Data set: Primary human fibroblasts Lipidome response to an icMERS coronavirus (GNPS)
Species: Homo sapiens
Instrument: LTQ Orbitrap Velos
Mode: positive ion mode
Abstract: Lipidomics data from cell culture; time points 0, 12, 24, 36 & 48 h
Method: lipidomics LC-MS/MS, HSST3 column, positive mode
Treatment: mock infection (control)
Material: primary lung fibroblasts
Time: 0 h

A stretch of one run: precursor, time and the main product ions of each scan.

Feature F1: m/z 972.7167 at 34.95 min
227.1862(100)
955.8391(11)
359.3788(6)
271.2086(4)
228.2061(4)
955.0585(3)
403.4115(2)
315.2578(2)
729.6589(1)
887.5546(1)
956.8718(1)

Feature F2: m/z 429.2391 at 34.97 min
341.0843(100)
318.9560(74)
411.4629(33)
359.1286(8)
373.4470(6)
412.3965(6)
369.2218(6)
397.3181(6)
209.0709(5)
341.9156(5)
271.2976(4)
371.3607(4)
345.3154(4)
394.4650(3)
303.2958(3)
307.3826(3)
297.2574(3)
319.9597(3)
312.3506(3)
317.3595(2)
299.2498(2)
331.3333(2)
99.0682(2)
329.3724(2)
393.3309(2)
247.1895(2)
233.2957(2)
351.2289(2)
387.3245(2)
283.1837(2)
309.3570(1)
325.3381(1)
327.1870(1)
179.1895(1)
239.1774(1)
282.3215(1)

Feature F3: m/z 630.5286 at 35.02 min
518.4832(100)
476.4705(11)
519.5330(6)
475.4274(5)
612.6298(4)
363.3118(2)
615.5609(2)
613.5125(2)
501.5114(2)
558.6003(2)

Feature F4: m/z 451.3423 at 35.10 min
433.4499(100)
392.3850(17)
391.3437(13)
434.2939(8)
415.4213(7)
393.4230(7)
419.4887(6)
377.3226(5)
363.3934(4)
405.3234(4)
151.0986(4)
395.3974(3)
193.2009(3)
181.2147(3)
351.2135(3)
333.3199(2)
367.3180(2)
233.2199(2)
165.1602(2)
307.3082(2)
279.2827(2)
207.2300(2)
323.3197(2)
442.9909(2)
267.2608(2)
265.3145(2)
269.2145(2)
435.2474(2)
397.3015(2)
409.4870(2)
123.0782(1)
109.0699(1)
183.0556(1)
325.0752(1)
378.3738(1)
387.4601(1)

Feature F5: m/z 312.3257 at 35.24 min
312.3250(100)
312.3604(22)
311.3152(10)
311.2926(5)
312.2531(1)
312.2202(1)

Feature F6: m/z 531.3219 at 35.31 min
475.3167(100)
419.2549(9)
513.4736(3)
476.3177(2)

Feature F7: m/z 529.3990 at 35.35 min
512.4283(100)
473.4006(73)
511.3487(72)
469.2952(17)
485.1568(13)
292.2443(12)
447.4690(8)
267.1402(7)
471.3621(7)
483.4535(6)
493.4486(6)
399.1854(6)
441.3290(5)
403.3927(5)
456.5091(5)
455.3851(5)
499.7021(5)
283.1066(5)
444.3437(4)
520.9916(4)
339.3112(4)
427.4681(4)
309.2491(4)
359.2555(4)
295.2677(3)
398.3761(3)
409.4663(3)
383.2906(3)
249.1341(3)
313.2054(3)
377.2651(3)
486.2688(3)
497.7082(3)
384.4280(3)
477.2696(3)
421.4785(3)

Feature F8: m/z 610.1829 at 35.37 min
355.0686(100)
285.0087(34)
221.0835(27)
299.0609(24)
149.0443(20)
239.0940(18)
281.0503(14)
400.9835(12)
415.0352(10)
418.9943(8)
167.0549(6)
344.9750(6)
266.9979(5)
225.0421(3)
373.0797(2)
489.0526(2)
326.9636(1)
311.2936(1)
359.0275(1)
339.0381(1)
268.9770(1)

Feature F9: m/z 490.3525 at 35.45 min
473.3529(100)
273.0889(22)
472.3047(19)
455.3566(11)
329.2312(7)
434.2874(7)
151.1451(4)
324.3416(4)
432.3847(3)
433.3908(3)
430.1598(2)
454.5328(2)
406.3569(2)
431.2958(1)
416.4702(1)
399.4322(1)
347.2605(1)
417.3928(1)
445.4782(1)
474.1539(1)
447.4442(1)

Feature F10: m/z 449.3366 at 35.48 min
431.3968(100)
389.3544(26)
432.1805(10)
413.4233(9)
433.1284(8)
391.4565(7)
375.3210(5)
393.2867(5)
417.3615(5)
333.2981(4)
376.3158(4)
109.1414(4)
419.4195(3)
151.1209(3)
403.4324(3)
337.2870(3)
407.4368(3)
229.1436(3)
385.4534(3)
233.2323(3)
165.0996(3)
319.1806(3)
390.0576(2)
211.2214(2)
349.4078(2)
421.3958(2)
373.3217(2)
361.4229(2)
265.2878(2)
359.3856(2)
191.1174(2)
293.2175(2)
181.0942(2)
137.0676(2)
351.2253(2)
281.3290(2)

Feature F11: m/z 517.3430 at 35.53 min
461.2924(100)
443.3609(13)
474.3393(12)
499.3731(11)
405.3492(4)
387.2835(3)
500.4236(1)
462.4087(1)
473.4250(1)

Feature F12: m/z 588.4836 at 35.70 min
570.5142(100)
579.9089(41)
571.4191(41)
530.5787(39)
503.2676(24)
556.5566(17)
553.4474(14)
544.7231(12)
528.3770(11)
444.0204(11)
552.4130(11)
531.6004(11)
405.7819(10)
543.4681(10)
344.2431(10)
498.7403(10)
391.1558(10)
525.3196(9)
399.4380(9)
374.3696(9)
535.3787(9)
460.4514(9)
529.4166(8)
383.2974(8)
473.4806(8)
501.4805(8)
559.1126(8)
504.1893(7)
450.4321(7)
546.3741(6)
283.2154(6)
252.0812(6)
322.9433(6)
457.3302(6)
442.5137(5)
532.2902(5)
